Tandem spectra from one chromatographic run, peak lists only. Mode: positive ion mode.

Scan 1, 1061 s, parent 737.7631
m/z & intensidad \\
184.0734 & 31 \\
185.0762 & 11 \\
186.0785 & 10 \\
186.2211 & 3 \\
369.3862 & 100 \\
370.3867 & 10 \\

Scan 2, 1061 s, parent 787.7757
m/z & intensidad \\
81.0692 & 3 \\
146.9810 & 4 \\
185.0728 & 3 \\
391.3686 & 100 \\
392.3699 & 5 \\
419.3988 & 93 \\
420.4027 & 14 \\

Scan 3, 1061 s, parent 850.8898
m/z & intensidad \\
57.0697 & 6 \\
113.1301 & 6 \\
186.2197 & 11 \\
214.2501 & 4 \\
215.2557 & 9 \\
291.2147 & 3 \\
331.3622 & 3 \\
369.3852 & 92 \\
370.3883 & 52 \\
371.3875 & 12 \\
397.4147 & 88 \\
398.0478 & 4 \\
398.4179 & 42 \\
398.4576 & 4 \\
429.1003 & 7 \\
453.4760 & 48 \\
454.4362 & 8 \\
454.4807 & 100 \\
455.4837 & 7 \\
456.3812 & 4 \\
480.5091 & 7 \\
481.5102 & 71 \\
482.5121 & 59 \\
732.5350 & 4 \\
753.5412 & 4 \\

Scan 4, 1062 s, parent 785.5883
m/z & intensidad \\
72.0897 & 3 \\
184.0736 & 100 \\
185.0781 & 21 \\
600.5066 & 3 \\
785.5882 & 11 \\

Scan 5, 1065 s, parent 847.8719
m/z & intensidad \\
57.0682 & 6 \\
268.3031 & 8 \\
369.3849 & 70 \\
370.3835 & 8 \\
397.4146 & 4 \\
451.4019 & 3 \\
479.4937 & 100 \\
480.4939 & 14 \\
624.8621 & 4 \\
649.9350 & 4 \\
658.2670 & 4 \\
780.5624 & 3 \\

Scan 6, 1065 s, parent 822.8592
m/z & intensidad \\
58.0649 & 8 \\
86.0940 & 10 \\
98.0110 & 9 \\
182.0309 & 10 \\
184.0762 & 23 \\
185.0741 & 7 \\
186.2225 & 19 \\
187.2262 & 7 \\
369.3846 & 70 \\
370.3897 & 75 \\
371.3893 & 13 \\
397.4173 & 15 \\
398.4170 & 30 \\
419.3994 & 6 \\
425.4506 & 39 \\
426.4508 & 37 \\
453.4769 & 33 \\
454.4815 & 100 \\
464.2788 & 24 \\
478.3275 & 19 \\
479.3354 & 19 \\
502.3334 & 39 \\
520.2979 & 21 \\
552.3209 & 16 \\
671.4109 & 8 \\
754.5446 & 8 \\
756.5431 & 7 \\
817.3160 & 7 \\

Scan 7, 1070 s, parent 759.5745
m/z & intensidad \\
184.0744 & 100 \\
185.0760 & 13 \\
759.5735 & 13 \\

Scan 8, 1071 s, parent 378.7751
m/z & intensidad \\
81.0685 & 7 \\
133.0819 & 2 \\
195.1246 & 4 \\
196.1879 & 1 \\
266.9544 & 2 \\
330.8985 & 3 \\
337.0442 & 5 \\
343.2609 & 3 \\
346.9422 & 8 \\
347.1639 & 1 \\
347.1999 & 2 \\
363.1725 & 1 \\
363.2785 & 15 \\
363.8822 & 5 \\
364.9843 & 4 \\
378.7756 & 100 \\

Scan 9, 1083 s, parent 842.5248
m/z & intensidad \\
187.1781 & 1 \\
355.1487 & 2 \\
432.1386 & 1 \\
438.1772 & 1 \\
478.3315 & 1 \\
585.2798 & 1 \\
706.3896 & 3 \\
755.5496 & 2 \\
810.5759 & 2 \\
811.0443 & 1 \\
811.4835 & 1 \\
819.0155 & 1 \\
819.7142 & 2 \\
826.5162 & 2 \\
827.1417 & 2 \\
827.8218 & 2 \\
833.4653 & 2 \\
842.5235 & 100 \\

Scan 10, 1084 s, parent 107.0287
m/z & intensidad \\
74.9310 & 40 \\
75.0035 & 5 \\
77.0187 & 10 \\
77.9413 & 5 \\
84.9569 & 4 \\
89.0190 & 3 \\
97.9749 & 3 \\
100.9750 & 3 \\
107.0289 & 100 \\

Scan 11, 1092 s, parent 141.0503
m/z & intensidad \\
76.9268 & 5 \\
76.9953 & 2 \\
84.9593 & 3 \\
108.9534 & 11 \\
109.0249 & 44 \\
109.0565 & 2 \\
109.9800 & 2 \\
112.9759 & 2 \\
123.0483 & 5 \\
124.9447 & 5 \\
126.9701 & 7 \\
127.0333 & 6 \\
141.0511 & 100 \\

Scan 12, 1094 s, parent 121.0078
m/z & intensidad \\
60.9486 & 3 \\
62.9814 & 6 \\
88.9531 & 100 \\
89.0184 & 7 \\
91.0322 & 4 \\
93.0124 & 10 \\
102.9920 & 3 \\
103.0347 & 4 \\
104.9569 & 3 \\
111.9797 & 4 \\
118.9654 & 4 \\
121.0074 & 53 \\

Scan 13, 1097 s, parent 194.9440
m/z & intensidad \\
84.9608 & 85 \\
116.9877 & 9 \\
130.9088 & 5 \\
130.9644 & 90 \\
148.9544 & 61 \\
149.0216 & 69 \\
149.0868 & 6 \\
150.9597 & 5 \\
159.0765 & 24 \\
162.9320 & 9 \\
162.9912 & 100 \\
163.0131 & 47 \\
175.9448 & 78 \\
176.0064 & 4 \\
176.9011 & 9 \\
176.9533 & 58 \\
176.9849 & 41 \\
177.0310 & 15 \\
177.0957 & 5 \\

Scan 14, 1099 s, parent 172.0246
m/z & intensidad \\
139.9638 & 5 \\
140.0031 & 3 \\
140.0265 & 10 \\
141.9534 & 2 \\
146.9100 & 5 \\
152.9773 & 3 \\
153.9843 & 9 \\
154.0123 & 6 \\
154.0327 & 7 \\
155.9645 & 13 \\
155.9877 & 4 \\
162.9931 & 10 \\
163.9431 & 2 \\
172.0260 & 100 \\

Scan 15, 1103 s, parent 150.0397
m/z & intensidad \\
72.9358 & 6 \\
84.9598 & 29 \\
85.9632 & 16 \\
87.9600 & 26 \\
89.9379 & 4 \\
102.0183 & 5 \\
102.9477 & 30 \\
103.9585 & 6 \\
104.9629 & 39 \\
105.9727 & 6 \\
116.9868 & 37 \\
117.9407 & 4 \\
117.9716 & 100 \\
117.9890 & 66 \\
118.0162 & 10 \\
119.9504 & 28 \\
119.9871 & 52 \\
121.0069 & 8 \\
121.9369 & 6 \\
122.0124 & 8 \\
132.0295 & 28 \\
133.0259 & 3 \\
133.9593 & 11 \\
140.9316 & 4 \\
150.0382 & 85 \\

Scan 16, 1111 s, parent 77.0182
m/z & intensidad \\
59.0056 & 5 \\
59.0272 & 15 \\
64.9994 & 11 \\
75.0013 & 100 \\
77.0186 & 69 \\

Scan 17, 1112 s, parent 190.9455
m/z & intensidad \\
81.9497 & 31 \\
84.9610 & 100 \\
85.0109 & 15 \\
96.9573 & 16 \\
100.9915 & 8 \\
103.0131 & 11 \\
110.9406 & 27 \\
112.9889 & 7 \\
114.9737 & 16 \\
116.9403 & 7 \\
116.9685 & 6 \\
119.0273 & 24 \\
126.9443 & 9 \\
127.0056 & 48 \\
127.9537 & 10 \\
128.9458 & 56 \\
131.0232 & 26 \\
132.9232 & 8 \\
132.9989 & 22 \\
133.0210 & 7 \\
137.9223 & 17 \\
144.9785 & 7 \\
148.1110 & 37 \\
154.9709 & 21 \\
156.8858 & 13 \\
170.9354 & 21 \\
172.9342 & 86 \\
172.9848 & 9 \\

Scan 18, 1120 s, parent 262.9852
m/z & intensidad \\
180.8472 & 11 \\
196.9473 & 5 \\
198.9688 & 3 \\
212.9473 & 7 \\
223.9073 & 26 \\
228.8854 & 12 \\
230.8917 & 100 \\
230.9287 & 13 \\
230.9589 & 13 \\
231.0133 & 13 \\
237.8894 & 9 \\
237.9097 & 9 \\
244.9295 & 24 \\
244.9716 & 59 \\
245.0373 & 16 \\
246.8970 & 10 \\

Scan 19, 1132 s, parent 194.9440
m/z & intensidad \\
64.9771 & 10 \\
66.0417 & 21 \\
84.9574 & 6 \\
104.9453 & 15 \\
113.0972 & 25 \\
116.9868 & 34 \\
119.0112 & 9 \\
130.9638 & 22 \\
132.1541 & 4 \\
144.9389 & 9 \\
147.0233 & 8 \\
149.0039 & 7 \\
150.9656 & 6 \\
162.9505 & 25 \\
162.9914 & 100 \\
167.1410 & 15 \\
168.9099 & 22 \\
175.8961 & 33 \\
176.9304 & 7 \\
176.9676 & 49 \\
177.0362 & 23 \\
185.9036 & 16 \\

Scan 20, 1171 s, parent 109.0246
m/z & intensidad \\
56.9432 & 4 \\
59.0037 & 1 \\
76.9272 & 5 \\
76.9973 & 12 \\
79.0119 & 14 \\
79.0444 & 1 \\
86.9554 & 6 \\
88.9684 & 6 \\
90.9033 & 7 \\
90.9776 & 4 \\
95.0047 & 7 \\
99.9541 & 6 \\
109.0239 & 100 \\

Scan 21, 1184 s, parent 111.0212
m/z & intensidad \\
74.9285 & 5 \\
75.0041 & 7 \\
82.9883 & 3 \\
92.9012 & 3 \\
92.9478 & 10 \\
92.9768 & 4 \\
93.0135 & 100 \\
111.0229 & 47 \\

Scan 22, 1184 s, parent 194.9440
m/z & intensidad \\
84.9596 & 100 \\
93.0108 & 6 \\
104.9464 & 8 \\
114.9852 & 4 \\
122.9702 & 3 \\
128.9242 & 11 \\
132.9559 & 3 \\
138.9652 & 8 \\
142.9506 & 15 \\
144.9744 & 5 \\
148.9535 & 4 \\
150.9632 & 24 \\
153.9235 & 3 \\
156.9543 & 7 \\
162.9116 & 12 \\
162.9530 & 3 \\
166.9590 & 23 \\
167.9045 & 3 \\
176.9612 & 8 \\

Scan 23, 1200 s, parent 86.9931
m/z & intensidad \\
68.9825 & 59 \\
86.9930 & 100 \\

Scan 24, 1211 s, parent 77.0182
m/z & intensidad \\
59.0059 & 53 \\
67.9740 & 100 \\
75.0013 & 64 \\
77.0167 & 56 \\

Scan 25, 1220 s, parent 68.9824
m/z & intensidad \\
56.9633 & 100 \\

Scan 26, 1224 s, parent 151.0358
m/z & intensidad \\
56.9400 & 7 \\
60.9868 & 10 \\
68.9810 & 9 \\
70.9546 & 18 \\
72.9858 & 6 \\
73.0052 & 14 \\
76.9969 & 11 \\
84.9575 & 6 \\
86.9544 & 42 \\
88.9123 & 10 \\
88.9664 & 7 \\
88.9980 & 24 \\
92.9997 & 17 \\
93.0129 & 25 \\
94.8950 & 11 \\
94.9287 & 5 \\
100.9342 & 6 \\
103.0140 & 100 \\
104.9741 & 13 \\
105.0027 & 10 \\
116.9769 & 6 \\
118.9841 & 6 \\
119.0073 & 38 \\
122.9473 & 29 \\
132.9030 & 41 \\
132.9599 & 5 \\
133.0246 & 19 \\
151.0366 & 13 \\

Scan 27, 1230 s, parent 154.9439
m/z & intensidad \\
95.0083 & 7 \\
108.9879 & 5 \\
122.9298 & 10 \\
123.0039 & 100 \\
124.9634 & 5 \\
136.9322 & 63 \\
136.9862 & 8 \\
137.0196 & 25 \\
145.9548 & 7 \\

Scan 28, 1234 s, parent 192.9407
m/z & intensidad \\
122.9499 & 3 \\
128.9666 & 8 \\
129.0200 & 6 \\
146.9347 & 4 \\
146.9771 & 12 \\
147.0251 & 3 \\
159.9834 & 4 \\
160.9191 & 6 \\
160.9447 & 6 \\
167.9111 & 7 \\
167.9521 & 1 \\
174.9393 & 10 \\
174.9663 & 9 \\
174.9950 & 10 \\
183.9261 & 3 \\
192.9415 & 100 \\

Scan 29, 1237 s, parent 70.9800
m/z & intensidad \\
68.9633 & 9 \\
70.9806 & 100 \\

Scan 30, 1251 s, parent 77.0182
m/z & intensidad \\
58.9697 & 50 \\
58.9949 & 7 \\
59.0058 & 12 \\
67.9753 & 100 \\
75.0025 & 60 \\
77.0182 & 45 \\

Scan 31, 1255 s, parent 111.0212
m/z & intensidad \\
74.9312 & 5 \\
75.0041 & 3 \\
78.9841 & 4 \\
82.9862 & 5 \\
87.0070 & 4 \\
90.9963 & 5 \\
92.9440 & 30 \\
92.9791 & 6 \\
93.0131 & 100 \\
101.9619 & 7 \\
111.0219 & 48 \\

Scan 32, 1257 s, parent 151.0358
m/z & intensidad \\
56.9417 & 4 \\
72.9361 & 10 \\
72.9852 & 5 \\
73.9365 & 10 \\
74.9914 & 9 \\
84.9565 & 5 \\
86.9539 & 7 \\
86.9639 & 10 \\
88.9664 & 4 \\
88.9986 & 21 \\
95.0204 & 5 \\
100.9331 & 17 \\
103.0144 & 100 \\
104.9945 & 11 \\
114.9421 & 6 \\
114.9558 & 8 \\
118.9236 & 6 \\
119.0077 & 15 \\
120.9521 & 6 \\
121.0131 & 10 \\
122.9460 & 9 \\
122.9680 & 3 \\
132.9017 & 61 \\
132.9899 & 6 \\
133.0270 & 13 \\

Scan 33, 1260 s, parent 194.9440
m/z & intensidad \\
70.9810 & 15 \\
84.9595 & 100 \\
86.9572 & 15 \\
98.9873 & 14 \\
102.9956 & 7 \\
106.9912 & 14 \\
120.9528 & 21 \\
122.9686 & 6 \\
130.9464 & 8 \\
130.9619 & 3 \\
132.9184 & 8 \\
132.9656 & 4 \\
134.9692 & 4 \\
135.0460 & 3 \\
138.9656 & 19 \\
144.9171 & 10 \\
144.9370 & 6 \\
148.9188 & 5 \\
148.9566 & 12 \\
150.9320 & 5 \\
150.9645 & 45 \\
151.0280 & 3 \\
158.9020 & 13 \\
166.9591 & 8 \\
166.9695 & 12 \\
168.8814 & 6 \\
168.9325 & 4 \\
176.9624 & 18 \\

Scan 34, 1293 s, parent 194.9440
m/z & intensidad \\
84.9560 & 10 \\
130.9653 & 100 \\
132.9667 & 18 \\
136.9366 & 17 \\
148.9554 & 11 \\
158.9706 & 19 \\
158.9971 & 7 \\
162.9504 & 7 \\
162.9910 & 21 \\
168.9289 & 36 \\
176.9672 & 29 \\
176.9968 & 12 \\

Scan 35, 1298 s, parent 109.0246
m/z & intensidad \\
59.0348 & 1 \\
76.9291 & 8 \\
79.0151 & 16 \\
80.9930 & 28 \\
81.0325 & 9 \\
84.9613 & 9 \\
85.9616 & 2 \\
90.9817 & 8 \\
94.9346 & 8 \\
99.9765 & 9 \\
109.0238 & 100 \\

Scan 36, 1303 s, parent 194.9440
m/z & intensidad \\
84.9601 & 100 \\
105.0174 & 6 \\
116.9837 & 3 \\
122.9681 & 11 \\
135.0427 & 6 \\
144.8995 & 4 \\
150.8732 & 8 \\
150.9642 & 34 \\
158.9528 & 4 \\
158.9710 & 4 \\
166.9578 & 12 \\
176.9092 & 12 \\
176.9453 & 5 \\
177.0198 & 3 \\

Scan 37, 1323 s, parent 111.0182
m/z & intensidad \\
74.9324 & 6 \\
80.9696 & 3 \\
82.9409 & 3 \\
84.9598 & 7 \\
92.9439 & 15 \\
92.9759 & 6 \\
93.0000 & 14 \\
93.0127 & 100 \\

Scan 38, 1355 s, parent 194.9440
m/z & intensidad \\
68.9817 & 9 \\
84.9598 & 100 \\
116.9472 & 5 \\
116.9882 & 15 \\
122.9695 & 5 \\
130.9487 & 6 \\
130.9822 & 4 \\
132.9655 & 8 \\
134.9426 & 6 \\
134.9892 & 6 \\
138.9635 & 7 \\
140.9569 & 3 \\
147.0201 & 4 \\
148.9585 & 5 \\
150.9630 & 31 \\
156.9588 & 7 \\
162.9180 & 9 \\
166.9592 & 10 \\
176.9601 & 10 \\

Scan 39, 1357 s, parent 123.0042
m/z & intensidad \\
62.9312 & 4 \\
76.9968 & 4 \\
78.9471 & 5 \\
84.9593 & 2 \\
90.9026 & 7 \\
90.9789 & 5 \\
90.9908 & 2 \\
94.9579 & 3 \\
95.0091 & 36 \\
104.9747 & 11 \\
105.0028 & 4 \\
108.9426 & 12 \\
123.0040 & 100 \\

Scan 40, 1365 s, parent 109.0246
m/z & intensidad \\
76.9969 & 6 \\
79.0140 & 51 \\
80.9468 & 16 \\
80.9909 & 19 \\
81.9686 & 10 \\
88.9538 & 5 \\
90.9038 & 11 \\
90.9784 & 4 \\
95.0073 & 13 \\
109.0248 & 100 \\

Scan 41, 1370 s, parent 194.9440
m/z & intensidad \\
84.9593 & 6 \\
117.9221 & 37 \\
130.9624 & 18 \\
149.0019 & 38 \\
150.9639 & 79 \\
162.9128 & 43 \\
162.9393 & 31 \\
162.9934 & 9 \\
167.0162 & 39 \\
176.9530 & 54 \\
176.9749 & 100 \\
185.9014 & 25 \\

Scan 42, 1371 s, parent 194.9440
m/z & intensidad \\
60.9852 & 7 \\
84.9595 & 100 \\
122.9669 & 5 \\
129.9429 & 4 \\
130.8935 & 6 \\
130.9561 & 5 \\
132.9493 & 7 \\
136.0495 & 5 \\
138.9638 & 6 \\
150.9653 & 42 \\
156.1288 & 3 \\
158.9232 & 5 \\
162.9443 & 4 \\
162.9755 & 11 \\
166.9601 & 10 \\
176.9126 & 15 \\

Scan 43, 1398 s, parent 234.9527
m/z & intensidad \\
124.9383 & 24 \\
154.9004 & 5 \\
154.9550 & 14 \\
156.8876 & 7 \\
170.8801 & 5 \\
180.8848 & 9 \\
184.8801 & 13 \\
184.9797 & 17 \\
188.9176 & 20 \\
188.9479 & 11 \\
190.9439 & 7 \\
198.9288 & 100 \\
199.0616 & 4 \\
199.1561 & 17 \\
202.8896 & 8 \\
216.9442 & 55 \\

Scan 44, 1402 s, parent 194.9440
m/z & intensidad \\
74.9283 & 4 \\
84.9605 & 100 \\
86.9543 & 12 \\
96.9362 & 11 \\
104.9480 & 6 \\
118.9445 & 7 \\
122.9675 & 18 \\
127.9463 & 17 \\
135.0414 & 11 \\
138.9658 & 13 \\
148.9621 & 5 \\
149.0024 & 17 \\
149.9124 & 8 \\
150.9650 & 8 \\
158.9552 & 11 \\
158.9695 & 5 \\
163.0008 & 10 \\
166.9619 & 17 \\
176.8799 & 5 \\
176.9014 & 4 \\
176.9607 & 6 \\
180.8996 & 6 \\
186.8948 & 13 \\

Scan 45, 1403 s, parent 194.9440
m/z & intensidad \\
68.9799 & 9 \\
84.9603 & 100 \\
100.9356 & 4 \\
104.9587 & 8 \\
122.9673 & 10 \\
130.9557 & 5 \\
132.9256 & 4 \\
132.9563 & 13 \\
133.0079 & 8 \\
135.0420 & 5 \\
138.9631 & 13 \\
144.9017 & 5 \\
150.9643 & 34 \\
162.9523 & 4 \\
166.9607 & 58 \\
175.9341 & 8 \\
176.8968 & 12 \\
176.9633 & 9 \\

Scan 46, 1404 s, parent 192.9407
m/z & intensidad \\
56.9658 & 8 \\
56.9837 & 1 \\
84.9596 & 13 \\
126.9540 & 7 \\
128.9703 & 10 \\
146.9804 & 19 \\
147.1076 & 3 \\
160.9619 & 1 \\
161.0149 & 1 \\
174.9582 & 11 \\
174.9877 & 14 \\
176.9108 & 2 \\
183.9234 & 11 \\
192.9404 & 100 \\

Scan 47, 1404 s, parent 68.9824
m/z & intensidad \\
68.9818 & 100 \\
69.0156 & 5 \\

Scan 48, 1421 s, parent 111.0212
m/z & intensidad \\
60.9878 & 4 \\
84.9595 & 10 \\
92.9431 & 11 \\
92.9771 & 8 \\
93.0129 & 100 \\
102.0168 & 3 \\
111.0229 & 38 \\

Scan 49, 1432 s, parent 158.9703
m/z & intensidad \\
68.9980 & 13 \\
78.9637 & 5 \\
84.9602 & 48 \\
90.9763 & 24 \\
92.9289 & 26 \\
94.9630 & 32 \\
102.9329 & 18 \\
102.9531 & 4 \\
108.9457 & 48 \\
108.9803 & 50 \\
110.9421 & 12 \\
110.9933 & 39 \\
113.0095 & 34 \\
117.1264 & 8 \\
118.9193 & 10 \\
120.9228 & 20 \\
120.9486 & 22 \\
122.9510 & 66 \\
140.9192 & 6 \\
140.9579 & 100 \\
144.1699 & 3 \\
150.9552 & 5 \\

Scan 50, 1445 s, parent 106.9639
m/z & intensidad \\
56.9635 & 4 \\
59.0073 & 69 \\
60.9724 & 5 \\
60.9869 & 22 \\
70.9801 & 55 \\
74.9315 & 10 \\
75.0023 & 100 \\
77.0073 & 5 \\
77.0167 & 21 \\
78.9842 & 28 \\
78.9981 & 15 \\
88.9529 & 85 \\
88.9803 & 11 \\
89.0164 & 29 \\
101.9529 & 7 \\

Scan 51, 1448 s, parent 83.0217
m/z & intensidad \\
50.9785 & 63 \\
55.0564 & 53 \\
58.9707 & 30 \\
64.9800 & 59 \\
68.9511 & 100 \\
83.0198 & 38 \\

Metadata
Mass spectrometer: 6545 Q-TOF LC/MS
Run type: blank
Dataset: Untargeted metabolomics of mice BALF (treatment of ARDS with EVs) (POS mode 1E4 1E3)
